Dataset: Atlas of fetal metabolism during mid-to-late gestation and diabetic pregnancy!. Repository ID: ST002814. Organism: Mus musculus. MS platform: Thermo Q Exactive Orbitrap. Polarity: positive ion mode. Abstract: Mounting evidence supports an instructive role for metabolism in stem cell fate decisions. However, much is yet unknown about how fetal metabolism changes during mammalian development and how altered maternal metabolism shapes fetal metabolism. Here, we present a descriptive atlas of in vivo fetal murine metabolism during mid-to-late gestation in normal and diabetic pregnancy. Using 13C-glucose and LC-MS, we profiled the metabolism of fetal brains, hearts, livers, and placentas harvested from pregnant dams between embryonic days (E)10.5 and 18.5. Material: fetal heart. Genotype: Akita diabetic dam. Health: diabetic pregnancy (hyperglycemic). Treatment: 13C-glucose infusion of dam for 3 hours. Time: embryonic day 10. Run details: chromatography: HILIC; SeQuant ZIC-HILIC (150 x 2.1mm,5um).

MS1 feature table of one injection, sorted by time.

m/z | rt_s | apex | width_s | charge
259.1077 | 435 | 9.3e4 | 22 | -
284.1062 | 435 | 9.0e4 | 22 | -
245.0802 | 435 | 7.7e4 | 16 | -
328.1865 | 435 | 6.6e4 | 32 | -
330.1394 | 435 | 6.0e4 | 35 | -
472.1347 | 435 | 5.8e4 | 16 | -
371.3266 | 435 | 4.2e4 | 26 | -
446.1589 | 435 | 3.9e4 | 16 | -
168.0324 | 435 | 3.5e4 | 16 | -
364.1169 | 435 | 2.3e4 | 22 | -
98.9837 | 435 | 2.2e4 | 16 | -
216.1595 | 435 | 1.7e4 | 19 | -
398.0331 | 438 | 2.0e5 | 38 | -
258.0615 | 438 | 1.3e5 | 19 | -
212.0586 | 438 | 8.6e4 | 44 | -
273.0184 | 438 | 8.4e4 | 19 | -
198.1238 | 438 | 6.8e4 | 25 | -
270.1183 | 438 | 5.7e4 | 16 | -
72.0558 | 438 | 4.7e4 | 22 | -
131.0819 | 438 | 4.7e4 | 22 | -
472.2648 | 438 | 4.1e4 | 22 | -
163.9778 | 438 | 3.8e4 | 48 | -
87.0792 | 438 | 3.8e4 | 22 | -
413.9975 | 438 | 3.6e4 | 35 | -
389.1791 | 438 | 3.6e4 | 13 | -
104.1074 | 438 | 3.4e4 | 22 | -
315.1495 | 438 | 2.8e4 | 32 | -
205.1185 | 438 | 2.4e4 | 41 | -
215.1028 | 438 | 1.7e4 | 54 | -
773.0776 | 441 | 2.4e5 | 32 | -
523.0483 | 441 | 2.3e5 | 26 | 1
218.0798 | 441 | 1.3e5 | 16 | -
90.0651 | 441 | 1.3e5 | 16 | -
309.1292 | 441 | 1.2e5 | 29 | 1
263.1462 | 441 | 1.1e5 | 19 | -
405.2093 | 441 | 8.6e4 | 19 | -
84.0446 | 441 | 7.1e4 | 16 | -
90.0324 | 441 | 6.9e4 | 22 | -
648.0620 | 441 | 6.0e4 | 16 | -
775.0729 | 441 | 5.4e4 | 32 | -
91.0525 | 441 | 5.3e4 | 19 | -
90.0609 | 441 | 3.9e4 | 16 | -
468.1087 | 441 | 3.2e4 | 12 | -
212.1493 | 441 | 2.3e4 | 54 | -
715.1284 | 444 | 2.3e5 | 13 | 1
129.0661 | 444 | 2.1e5 | 22 | -
114.0665 | 444 | 2.0e5 | 22 | -
343.1644 | 444 | 1.6e5 | 26 | -
90.0461 | 444 | 1.3e5 | 29 | -
132.0992 | 444 | 1.3e5 | 22 | -
90.0780 | 444 | 8.0e4 | 22 | -
442.0521 | 444 | 6.1e4 | 22 | -
170.0577 | 444 | 5.6e4 | 22 | -
840.1417 | 444 | 5.6e4 | 13 | -
148.0426 | 444 | 5.0e4 | 22 | -
217.1296 | 444 | 4.0e4 | 26 | -
965.1544 | 444 | 3.5e4 | 16 | -
398.0216 | 444 | 3.2e4 | 13 | -
277.1992 | 444 | 2.3e4 | 403 | -
228.2323 | 444 | 1.7e4 | 99 | -
79.0219 | 447 | 2.4e5 | 184 | -
150.0863 | 447 | 2.1e5 | 13 | -
626.0809 | 447 | 2.0e5 | 23 | -
501.0660 | 447 | 2.0e5 | 26 | -
132.0850 | 447 | 1.9e5 | 26 | -
167.0486 | 447 | 1.6e5 | 23 | -
145.0444 | 447 | 8.4e4 | 26 | -
518.0926 | 447 | 8.0e4 | 23 | -
156.0971 | 447 | 6.5e4 | 67 | -
232.0817 | 447 | 6.3e4 | 22 | -
147.0611 | 447 | 5.8e4 | 32 | -
186.1061 | 447 | 5.6e4 | 26 | -
156.0830 | 447 | 5.4e4 | 45 | -
146.1653 | 447 | 5.1e4 | 108 | -
130.0885 | 447 | 4.2e4 | 23 | -
393.0776 | 447 | 4.1e4 | 19 | -
111.0750 | 447 | 3.5e4 | 61 | -
503.0619 | 447 | 3.4e4 | 26 | -
193.1337 | 447 | 2.7e4 | 51 | -
230.0446 | 447 | 2.5e4 | 29 | -
337.1098 | 447 | 2.2e4 | 35 | -
735.1000 | 451 | 1.9e5 | 23 | -
127.0216 | 451 | 1.5e5 | 26 | -
147.0874 | 451 | 1.3e5 | 23 | -
126.0174 | 451 | 1.2e5 | 16 | -
125.9840 | 451 | 9.1e4 | 32 | -
860.1152 | 451 | 8.8e4 | 16 | -
318.1295 | 451 | 6.5e4 | 100 | -
127.0193 | 451 | 6.4e4 | 23 | -
144.0520 | 451 | 5.3e4 | 19 | -
126.0028 | 451 | 5.0e4 | 19 | -
126.0287 | 451 | 4.7e4 | 19 | -
628.0769 | 451 | 4.3e4 | 19 | -
130.0544 | 451 | 4.3e4 | 16 | -
126.0310 | 451 | 3.9e4 | 19 | -
876.1081 | 451 | 3.9e4 | 16 | -
189.1235 | 451 | 3.7e4 | 23 | -
378.0469 | 451 | 3.7e4 | 23 | -
985.1283 | 451 | 3.2e4 | 19 | -
862.1097 | 451 | 3.1e4 | 16 | -
126.0424 | 451 | 3.0e4 | 23 | -
111.0254 | 451 | 2.7e4 | 20 | -
152.0934 | 451 | 2.6e4 | 23 | -
452.3218 | 451 | 2.5e4 | 121 | -
212.0786 | 451 | 2.2e4 | 23 | -
146.9805 | 454 | 2.2e5 | 220 | -
147.0843 | 454 | 2.2e5 | 26 | -
610.0857 | 454 | 2.2e5 | 26 | 1
101.0715 | 454 | 1.8e5 | 29 | -
147.0525 | 454 | 1.7e5 | 16 | -
321.1148 | 454 | 1.3e5 | 32 | -
147.1008 | 454 | 1.3e5 | 26 | -
126.0390 | 454 | 9.3e4 | 29 | -
92.0170 | 454 | 9.0e4 | 26 | -
126.0261 | 454 | 8.7e4 | 29 | -
360.0560 | 454 | 8.2e4 | 26 | -
647.1348 | 454 | 5.9e4 | 19 | -
212.0741 | 454 | 4.4e4 | 29 | -
212.1179 | 454 | 4.4e4 | 45 | -
237.0375 | 454 | 4.2e4 | 26 | -
737.0964 | 454 | 4.0e4 | 13 | -
542.0687 | 454 | 3.5e4 | 20 | -
719.1052 | 454 | 3.4e4 | 13 | -
633.1187 | 454 | 3.2e4 | 32 | -
196.0813 | 454 | 2.9e4 | 26 | -
82.0526 | 454 | 1.9e4 | 61 | -
278.1246 | 457 | 1.6e5 | 29 | 1
522.1210 | 457 | 1.3e5 | 23 | -
559.1582 | 457 | 1.1e5 | 26 | -
171.0765 | 457 | 9.6e4 | 29 | -
272.0910 | 457 | 6.7e4 | 26 | -
426.0474 | 457 | 6.1e4 | 26 | -
594.0907 | 457 | 6.1e4 | 20 | -
136.0614 | 457 | 5.2e4 | 32 | -
131.0473 | 457 | 4.0e4 | 26 | -
598.0996 | 457 | 3.7e4 | 23 | -
723.1144 | 457 | 3.6e4 | 16 | -
111.0268 | 457 | 3.4e4 | 13 | -
772.1488 | 457 | 3.4e4 | 13 | -
87.0559 | 457 | 3.3e4 | 38 | -
246.0221 | 457 | 3.1e4 | 26 | -
544.1026 | 457 | 3.0e4 | 29 | -
758.1334 | 457 | 2.6e4 | 13 | -
539.0208 | 457 | 2.2e4 | 26 | -
134.1177 | 457 | 2.1e4 | 32 | -
385.2084 | 457 | 1.9e4 | 16 | -
227.1865 | 457 | 1.8e4 | 19 | -
190.1187 | 461 | 1.6e5 | 23 | -
789.1308 | 461 | 1.2e5 | 23 | 1
147.0668 | 461 | 1.2e5 | 20 | -
132.0544 | 461 | 8.4e4 | 26 | -
914.1458 | 461 | 7.9e4 | 20 | 1
130.0332 | 461 | 7.2e4 | 23 | -
757.0818 | 461 | 6.7e4 | 26 | -
156.1281 | 461 | 6.6e4 | 45 | -
208.1181 | 461 | 6.6e4 | 29 | -
73.7902 | 461 | 6.5e4 | 20 | -
130.0896 | 461 | 6.0e4 | 16 | -
212.0113 | 461 | 5.2e4 | 45 | -
116.0346 | 461 | 4.9e4 | 23 | -
130.0104 | 461 | 4.2e4 | 29 | -
469.0762 | 461 | 3.9e4 | 20 | -
367.1500 | 461 | 3.9e4 | 23 | -
110.0147 | 461 | 3.5e4 | 26 | -
290.2689 | 461 | 3.2e4 | 363 | -
506.1258 | 461 | 2.9e4 | 20 | -
419.0877 | 461 | 2.7e4 | 26 | -
286.1508 | 461 | 2.6e4 | 16 | -
213.1598 | 461 | 2.2e4 | 32 | -
100.1126 | 461 | 2.0e4 | 23 | -
258.0755 | 464 | 1.1e5 | 23 | -
167.0340 | 464 | 9.5e4 | 19 | -
123.0556 | 464 | 7.0e4 | 35 | -
219.0401 | 464 | 6.3e4 | 19 | -
382.0381 | 464 | 5.9e4 | 29 | -
508.1045 | 464 | 5.4e4 | 32 | -
507.0535 | 464 | 4.2e4 | 26 | -
302.1461 | 464 | 4.2e4 | 38 | -
272.0798 | 464 | 3.2e4 | 32 | -
244.1656 | 464 | 3.0e4 | 22 | -
190.0501 | 464 | 2.7e4 | 23 | -
134.0578 | 464 | 2.1e4 | 29 | -
112.0509 | 464 | 2.1e4 | 19 | -
370.0522 | 464 | 1.7e4 | 16 | -
272.1717 | 467 | 5.1e4 | 29 | -
231.1340 | 467 | 4.8e4 | 22 | -
268.1028 | 467 | 4.2e4 | 26 | -
344.1484 | 467 | 3.8e4 | 22 | -
323.1446 | 467 | 3.6e4 | 26 | -
101.1079 | 467 | 2.7e4 | 13 | -
325.1128 | 467 | 2.0e4 | 16 | -
344.0658 | 467 | 2.0e4 | 16 | -
133.0201 | 467 | 1.7e4 | 13 | -
294.0728 | 467 | 1.4e4 | 13 | -
473.1196 | 470 | 2.1e5 | 22 | 1
361.1828 | 470 | 1.2e5 | 19 | -
220.0816 | 470 | 8.9e4 | 25 | -
116.1073 | 470 | 7.3e4 | 22 | -
156.0836 | 470 | 6.4e4 | 41 | -
156.0715 | 470 | 6.2e4 | 22 | -
550.1604 | 470 | 4.9e4 | 25 | -
191.0914 | 470 | 4.2e4 | 19 | -
657.2740 | 470 | 3.1e4 | 19 | -
173.0808 | 470 | 2.8e4 | 22 | -
258.1180 | 470 | 1.8e4 | 22 | -
224.0765 | 470 | 1.8e4 | 13 | -
365.1053 | 473 | 1.9e5 | 19 | 1
157.0741 | 473 | 1.1e5 | 73 | -
231.0645 | 473 | 1.0e5 | 13 | -
352.1016 | 473 | 7.2e4 | 22 | -
185.0324 | 473 | 6.3e4 | 22 | -
171.0169 | 473 | 4.9e4 | 19 | -
169.9859 | 473 | 4.7e4 | 16 | -
182.0450 | 473 | 4.3e4 | 77 | -
266.1234 | 473 | 3.4e4 | 19 | -
484.1067 | 473 | 2.9e4 | 16 | -
178.0591 | 473 | 2.6e4 | 58 | -
104.0593 | 473 | 2.4e4 | 13 | -
390.0383 | 473 | 2.2e4 | 13 | -
104.0428 | 473 | 1.9e4 | 19 | -
149.9999 | 473 | 1.9e4 | 19 | -
200.1647 | 473 | 1.6e4 | 13 | -
265.0236 | 476 | 2.3e5 | 19 | -
87.0447 | 476 | 1.1e5 | 19 | -
86.0607 | 476 | 1.1e5 | 22 | -
219.0975 | 476 | 9.9e4 | 22 | -
273.0751 | 476 | 9.2e4 | 16 | -
201.0542 | 476 | 9.0e4 | 12 | -
156.0991 | 476 | 7.1e4 | 22 | -
301.1427 | 476 | 6.9e4 | 22 | -
233.0768 | 476 | 6.9e4 | 22 | -
282.0502 | 476 | 3.4e4 | 19 | -
204.1343 | 476 | 3.1e4 | 16 | -
192.0868 | 476 | 3.0e4 | 13 | -
157.0499 | 476 | 2.8e4 | 19 | -
576.1932 | 476 | 2.6e4 | 12 | -
148.0478 | 476 | 2.3e4 | 26 | -
270.0641 | 476 | 2.2e4 | 19 | -
148.0402 | 480 | 1.8e5 | 26 | -
331.0697 | 480 | 1.3e5 | 16 | -
148.0533 | 480 | 1.1e5 | 19 | -
151.0705 | 480 | 1.1e5 | 12 | -
309.0876 | 480 | 8.2e4 | 16 | -
159.0762 | 480 | 6.9e4 | 9 | -
238.0449 | 480 | 6.8e4 | 19 | -
156.0245 | 480 | 6.6e4 | 42 | -
156.0703 | 480 | 5.6e4 | 35 | -
287.0055 | 480 | 5.2e4 | 16 | -
294.0947 | 480 | 4.6e4 | 25 | -
448.0894 | 480 | 4.5e4 | 16 | -
490.1769 | 480 | 3.9e4 | 35 | -
331.1112 | 480 | 3.7e4 | 26 | -
346.0203 | 480 | 3.6e4 | 16 | -
154.0444 | 480 | 3.1e4 | 509 | -
183.0404 | 480 | 2.7e4 | 16 | -
282.0991 | 480 | 1.9e4 | 57 | -
79.0219 | 483 | 2.3e5 | 31 | -
170.0424 | 483 | 2.0e5 | 32 | 1
399.1294 | 483 | 1.5e5 | 19 | -
107.0537 | 483 | 1.0e5 | 25 | -
471.1406 | 483 | 9.8e4 | 16 | -
148.1071 | 483 | 9.3e4 | 26 | -
212.1056 | 483 | 8.5e4 | 48 | -
203.1142 | 483 | 8.4e4 | 19 | -
212.0134 | 483 | 6.6e4 | 35 | -
493.1225 | 483 | 6.4e4 | 16 | -
148.0359 | 483 | 6.4e4 | 26 | -
435.1277 | 483 | 6.0e4 | 26 | -
156.0571 | 483 | 5.9e4 | 32 | -
175.1083 | 483 | 5.2e4 | 22 | -
310.0564 | 483 | 4.7e4 | 22 | -
192.0243 | 483 | 4.7e4 | 29 | -
295.1135 | 483 | 4.6e4 | 22 | -
470.0715 | 483 | 4.3e4 | 13 | -
263.0873 | 483 | 4.0e4 | 19 | -
317.1376 | 483 | 3.3e4 | 19 | -
154.0168 | 483 | 2.5e4 | 22 | -
109.0603 | 483 | 1.9e4 | 16 | -
401.2477 | 483 | 1.7e4 | 102 | -
168.0439 | 486 | 2.3e5 | 22 | -
367.1635 | 486 | 1.6e5 | 26 | -
184.0869 | 486 | 1.4e5 | 26 | -
88.1127 | 486 | 1.1e5 | 19 | -
212.1301 | 486 | 1.0e5 | 38 | -
473.1383 | 486 | 5.0e4 | 19 | -
421.1112 | 486 | 4.8e4 | 16 | -
375.0902 | 486 | 4.4e4 | 19 | -
175.0715 | 486 | 3.5e4 | 29 | -
117.0662 | 486 | 3.1e4 | 35 | -
152.0740 | 486 | 2.9e4 | 22 | -
173.1649 | 486 | 2.9e4 | 19 | -
368.1068 | 486 | 2.1e4 | 16 | -
173.1368 | 486 | 1.9e4 | 41 | -
76.0472 | 486 | 1.5e4 | 12 | -
389.1214 | 489 | 2.1e5 | 16 | -
102.0554 | 489 | 1.9e5 | 22 | 1
318.0478 | 489 | 1.8e5 | 19 | -
339.1427 | 489 | 1.7e5 | 19 | -
297.5883 | 489 | 1.5e5 | 16 | -
124.9997 | 489 | 1.2e5 | 19 | -
84.0451 | 489 | 1.2e5 | 19 | -
351.1098 | 489 | 1.0e5 | 19 | -
263.0496 | 489 | 8.9e4 | 22 | -
149.0578 | 489 | 8.8e4 | 22 | -
417.1430 | 489 | 6.5e4 | 19 | -
378.0146 | 489 | 5.5e4 | 16 | -
356.0323 | 489 | 5.3e4 | 13 | -
86.0963 | 489 | 4.6e4 | 19 | -
423.1828 | 489 | 4.6e4 | 22 | -
113.0002 | 489 | 3.8e4 | 16 | -
164.0917 | 489 | 3.7e4 | 54 | -
202.0710 | 489 | 3.5e4 | 35 | -
149.0607 | 489 | 3.3e4 | 19 | -
311.5990 | 489 | 2.9e4 | 16 | -
71.0730 | 489 | 2.7e4 | 16 | -
431.0860 | 489 | 2.5e4 | 19 | -
317.0830 | 489 | 2.3e4 | 22 | -
331.1722 | 489 | 2.2e4 | 16 | -
114.0553 | 489 | 2.2e4 | 29 | -
449.0882 | 489 | 2.2e4 | 16 | -
203.1836 | 489 | 2.2e4 | 45 | -
84.0814 | 489 | 2.1e4 | 32 | -
331.1261 | 489 | 2.1e4 | 16 | -
184.0514 | 492 | 2.1e5 | 19 | -
184.0371 | 492 | 2.0e5 | 10 | -
359.1685 | 492 | 1.6e5 | 16 | -
212.0589 | 492 | 7.8e4 | 19 | -
161.1284 | 492 | 6.3e4 | 25 | -
246.1562 | 492 | 5.3e4 | 25 | -
381.1510 | 492 | 4.8e4 | 16 | -
178.1439 | 492 | 4.2e4 | 10 | -
136.0501 | 492 | 3.9e4 | 22 | -
80.9734 | 492 | 3.0e4 | 19 | -
366.0242 | 492 | 2.9e4 | 32 | -
164.0738 | 492 | 2.8e4 | 13 | -
184.1082 | 495 | 2.4e5 | 22 | -
198.0849 | 495 | 2.2e5 | 19 | -
184.0554 | 495 | 1.1e5 | 22 | -
184.0891 | 495 | 1.1e5 | 16 | -
284.0326 | 495 | 8.4e4 | 32 | -
148.1097 | 495 | 8.3e4 | 25 | -
384.1147 | 495 | 8.2e4 | 19 | -
184.0941 | 495 | 8.0e4 | 19 | -
340.0281 | 495 | 7.1e4 | 48 | -
381.1033 | 495 | 6.0e4 | 19 | -
387.1911 | 495 | 4.9e4 | 16 | -
148.0864 | 495 | 4.1e4 | 29 | -
177.1004 | 495 | 2.9e4 | 19 | -
113.0713 | 495 | 2.9e4 | 25 | -
218.1497 | 495 | 2.1e4 | 25 | -
168.0293 | 499 | 1.9e5 | 56 | -
367.1251 | 499 | 1.4e5 | 13 | -
158.0449 | 499 | 9.6e4 | 22 | -
285.1192 | 499 | 8.5e4 | 19 | -
336.1400 | 499 | 8.4e4 | 19 | -
358.1221 | 499 | 8.0e4 | 19 | -
162.0985 | 499 | 7.3e4 | 16 | -
339.0928 | 499 | 6.8e4 | 16 | -
214.0586 | 499 | 6.2e4 | 22 | -
162.0821 | 499 | 4.2e4 | 13 | -
162.0203 | 499 | 4.2e4 | 16 | -
156.1295 | 499 | 3.4e4 | 58 | -
186.1604 | 499 | 3.3e4 | 13 | -
212.1378 | 499 | 3.3e4 | 41 | -
548.1717 | 499 | 3.3e4 | 25 | -
217.0473 | 499 | 3.1e4 | 13 | -
162.1045 | 499 | 2.7e4 | 13 | -
76.0764 | 499 | 1.6e4 | 19 | -
103.9557 | 499 | 1.4e4 | 73 | -
373.1638 | 502 | 1.6e5 | 22 | 1
200.0320 | 502 | 1.2e5 | 16 | -
198.0371 | 502 | 7.6e4 | 19 | -
116.0346 | 502 | 5.2e4 | 19 | -
428.1785 | 502 | 3.8e4 | 16 | -
361.0747 | 502 | 3.5e4 | 13 | -
206.0401 | 502 | 3.2e4 | 13 | -
504.1924 | 502 | 2.9e4 | 19 | -
145.0690 | 502 | 2.9e4 | 19 | -
98.0605 | 502 | 2.8e4 | 16 | -
163.0733 | 502 | 2.7e4 | 16 | -
134.0613 | 502 | 2.6e4 | 13 | -
228.0373 | 502 | 2.1e4 | 19 | -
134.0033 | 502 | 2.1e4 | 19 | -
249.0539 | 502 | 2.0e4 | 16 | -
176.0923 | 502 | 2.0e4 | 189 | -
204.1233 | 502 | 1.7e4 | 57 | -
161.0923 | 502 | 1.7e4 | 29 | -
156.0265 | 505 | 7.9e4 | 16 | -
162.0531 | 505 | 6.4e4 | 16 | -
88.0399 | 505 | 5.9e4 | 38 | -
302.0634 | 505 | 4.1e4 | 19 | -
162.1317 | 505 | 3.7e4 | 19 | -
355.0114 | 505 | 3.4e4 | 13 | -
288.0373 | 505 | 3.4e4 | 13 | -
378.0693 | 505 | 3.0e4 | 16 | -
221.1132 | 505 | 2.1e4 | 16 | -
260.0744 | 505 | 2.0e4 | 13 | -
335.0638 | 505 | 1.9e4 | 23 | -
357.0084 | 505 | 1.8e4 | 16 | -
576.1933 | 505 | 1.8e4 | 19 | -
